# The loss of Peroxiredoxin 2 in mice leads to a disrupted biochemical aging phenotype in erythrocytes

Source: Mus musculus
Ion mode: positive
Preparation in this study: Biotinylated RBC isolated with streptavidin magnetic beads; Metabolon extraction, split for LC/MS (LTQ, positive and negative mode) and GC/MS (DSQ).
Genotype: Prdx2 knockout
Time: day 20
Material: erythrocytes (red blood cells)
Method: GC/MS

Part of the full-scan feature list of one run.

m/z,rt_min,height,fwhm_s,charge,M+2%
128.0,10.73,5.9e5,1,-,-
147.1,10.73,4.9e5,2,1,11
207.3,10.97,3.3e5,2,-,-
313.3,11.35,1.9e6,1,1,8
116.0,11.35,3.8e5,1,-,-
69.1,11.35,3.5e5,1,-,-
72.3,11.35,3.1e5,1,-,-
73.0,11.36,3.1e6,1,-,-
117.0,11.36,2.0e6,1,1,7
75.0,11.36,1.7e6,1,1,7
129.0,11.36,1.1e6,1,1,-
132.1,11.36,8.4e5,1,-,-
145.1,11.36,6.9e5,1,1,-
74.1,11.36,4.8e5,1,-,-
131.1,11.36,4.2e5,1,-,-
55.1,11.36,3.7e5,1,-,-
147.1,11.40,2.7e5,14,-,-
305.2,11.53,6.0e5,1,1,21
318.3,11.53,2.8e5,1,-,-
73.0,11.54,1.1e6,2,1,-
217.2,11.54,6.5e5,1,1,9
147.2,11.54,4.3e5,3,-,-
191.1,11.54,3.6e5,1,1,22
90.2,11.61,5.1e5,1,-,-
92.1,11.62,4.8e6,1,1,2
91.1,11.62,3.4e6,1,-,-
274.4,11.62,1.1e6,1,1,-
57.1,11.62,6.1e5,1,-,-
105.1,11.62,4.6e5,1,1,-
133.1,11.62,4.3e5,1,-,-
71.1,11.62,3.9e5,1,-,-
104.1,11.62,3.5e5,1,-,-
55.1,11.62,3.1e5,1,-,-
73.1,11.62,7.3e5,2,1,-
299.2,11.62,3.0e5,2,1,-
217.1,11.63,3.3e5,2,-,-
299.1,11.92,2.3e6,1,1,12
73.0,11.92,1.8e6,1,1,17
211.1,11.92,1.1e6,1,1,10
297.1,11.92,7.9e5,1,-,-
315.2,11.92,4.2e5,1,1,20
298.0,11.92,3.5e5,1,-,-
133.1,11.92,3.2e5,1,1,28
369.1,11.92,3.1e5,1,1,15
73.0,12.01,1.6e6,1,-,-
299.1,12.01,6.4e5,1,1,14
147.1,12.01,5.2e5,2,1,-
227.1,12.01,3.4e5,1,1,-
342.2,12.01,3.0e5,1,-,-
243.2,12.01,2.9e5,1,1,-
315.2,12.01,2.9e5,1,-,-
211.2,12.01,3.2e5,1,1,12
117.0,12.06,4.3e5,1,1,12
75.0,12.06,7.8e5,2,-,-
129.0,12.06,3.8e5,2,1,27
339.3,12.06,3.8e5,1,1,21
55.1,12.06,3.6e5,1,-,-
117.1,12.15,1.1e6,2,1,5
73.0,12.15,1.9e6,1,-,-
75.1,12.15,1.0e6,1,1,13
341.3,12.15,9.6e5,2,1,8
129.1,12.15,5.9e5,1,1,-
132.1,12.15,4.9e5,1,-,-
145.0,12.15,4.7e5,1,-,-
55.1,12.15,4.1e5,1,-,-
74.1,12.15,4.0e5,1,-,-
204.2,12.35,3.5e5,1,-,-
92.1,12.41,4.0e6,1,1,1
91.1,12.41,2.9e6,1,-,-
302.3,12.41,6.6e5,1,1,-
57.1,12.41,5.0e5,1,1,-
55.1,12.41,3.0e5,1,-,-
105.1,12.41,2.9e5,1,-,-
132.9,12.41,2.9e5,1,-,-
73.1,12.59,7.0e5,4,-,-
75.1,12.59,4.8e5,2,-,-
79.1,12.59,3.8e5,1,-,-
92.1,13.06,4.1e6,1,1,2
91.1,13.06,3.0e6,1,-,-
330.3,13.06,7.5e5,1,1,5
133.1,13.06,4.2e5,1,-,-
90.2,13.06,3.6e5,1,-,-
105.0,13.06,3.4e5,2,-,-
104.1,13.06,2.8e5,1,-,-
57.1,13.07,5.3e5,1,-,-
55.1,13.07,4.0e5,1,-,-
71.1,13.07,3.0e5,2,-,-
149.1,13.11,3.0e5,1,1,-
75.1,13.25,2.9e5,8,-,-
206.5,14.09,3.0e5,2,-,-
206.4,14.31,3.5e5,4,-,-
206.4,14.52,4.9e5,2,-,-
133.1,14.65,4.9e5,1,-,-
341.1,14.65,3.4e5,19,-,-
167.1,14.70,3.9e5,2,-,-
333.4,14.71,2.2e6,1,1,8
374.5,14.71,1.9e6,1,1,3
359.4,14.71,1.7e6,1,1,5
373.5,14.71,1.3e6,1,-,-
125.2,14.71,1.2e6,2,-,-
261.3,14.71,9.5e5,2,1,13
332.5,14.71,8.9e5,1,-,-
124.2,14.71,8.0e5,2,-,-
164.2,14.71,7.9e5,2,-,-
260.3,14.71,7.9e5,2,-,-
358.4,14.71,7.2e5,1,-,-
126.2,14.71,6.8e5,2,-,-
166.2,14.71,6.7e5,2,-,-
221.2,14.71,6.1e5,2,-,-
152.1,14.71,5.2e5,2,-,-
464.5,14.71,4.6e5,1,1,10
449.5,14.71,4.0e5,1,1,-
372.4,14.71,3.9e5,1,-,-
178.2,14.71,3.9e5,2,-,-
190.2,14.71,3.5e5,2,-,-
151.2,14.71,1.2e6,2,-,-
76.1,14.71,1.1e6,2,-,-
165.2,14.71,9.7e5,2,-,-
206.3,14.71,8.8e5,2,-,-
150.2,14.71,8.2e5,2,-,-
113.1,14.71,7.2e5,2,-,-
139.2,14.71,5.7e5,1,-,-
218.3,14.71,5.5e5,2,-,-
99.1,14.71,5.2e5,2,-,-
153.2,14.71,5.0e5,2,-,-
112.2,14.71,5.0e5,2,-,-
138.1,14.71,4.4e5,2,-,-
220.2,14.71,4.2e5,2,-,-
98.1,14.71,3.3e5,2,-,-
84.2,14.71,2.7e5,2,-,-
327.5,14.72,1.0e6,2,-,-
104.1,14.72,5.7e5,2,-,-
340.9,14.72,3.5e5,3,-,-
329.3,14.72,1.5e7,1,1,4
368.4,14.72,8.1e6,1,1,5
353.4,14.72,5.6e6,1,1,7
147.2,14.72,3.7e6,1,-,-
247.3,14.72,3.4e6,2,1,5
213.2,14.72,2.9e6,1,-,-
146.2,14.72,2.2e6,2,-,-
72.3,14.72,2.1e6,1,-,-
123.1,14.72,2.1e6,2,-,-
458.5,14.72,2.1e6,1,1,13
163.2,14.72,2.0e6,2,-,-
149.2,14.72,2.0e6,2,-,-
203.2,14.72,1.8e6,1,1,-
158.7,14.72,1.8e6,2,-,-
327.2,14.72,1.8e6,1,-,-
144.2,14.72,1.7e6,1,-,-
132.1,14.72,1.7e6,2,-,-
173.2,14.72,1.7e6,1,-,-
94.1,14.72,1.6e6,2,-,-
275.3,14.72,1.5e6,2,1,5
219.3,14.72,1.4e6,2,-,-
134.2,14.72,1.3e6,2,-,-
148.2,14.72,1.3e6,2,-,-
122.1,14.72,1.2e6,2,-,-
189.2,14.72,1.2e6,1,-,-
111.1,14.72,1.2e6,2,-,-
127.1,14.72,1.2e6,1,-,-
233.3,14.72,1.2e6,1,1,18
191.2,14.72,1.1e6,2,-,-
137.2,14.72,1.0e6,2,-,-
185.2,14.72,1.0e6,1,-,-
443.4,14.72,1.0e6,1,1,16
367.5,14.72,9.8e5,2,-,-
201.2,14.72,9.4e5,1,-,-
246.3,14.72,9.4e5,2,-,-
162.2,14.72,9.3e5,2,-,-
177.2,14.72,8.7e5,2,-,-
205.2,14.72,8.7e5,2,-,-
301.4,14.72,8.3e5,1,-,-
367.1,14.72,8.2e5,1,-,-
227.2,14.72,8.2e5,1,-,-
116.1,14.72,7.8e5,1,-,-
174.2,14.72,7.8e5,1,-,-
352.3,14.72,7.6e5,2,-,-
110.2,14.72,7.5e5,2,-,-
325.3,14.72,7.2e5,2,-,-
136.2,14.72,6.7e5,2,-,-
256.2,14.72,6.3e5,2,-,-
273.4,14.72,6.0e5,1,-,-
179.2,14.72,5.9e5,2,-,-
228.3,14.72,5.5e5,1,-,-
186.2,14.72,5.4e5,1,-,-
200.3,14.72,5.3e5,1,-,-
172.2,14.72,4.9e5,2,-,-
231.3,14.72,4.9e5,1,-,-
68.1,14.72,4.8e5,2,-,-
176.2,14.72,4.5e5,2,-,-
141.2,14.72,4.3e5,2,-,-
198.4,14.72,4.3e5,1,-,-
195.2,14.72,4.3e5,1,-,-
78.1,14.72,4.1e5,2,-,-
192.2,14.72,3.6e5,2,-,-
300.4,14.72,3.3e5,2,-,-
302.3,14.72,3.2e5,2,-,-
254.2,14.72,3.2e5,1,-,-
351.4,14.72,3.1e5,1,-,-
154.1,14.72,3.0e5,2,-,-
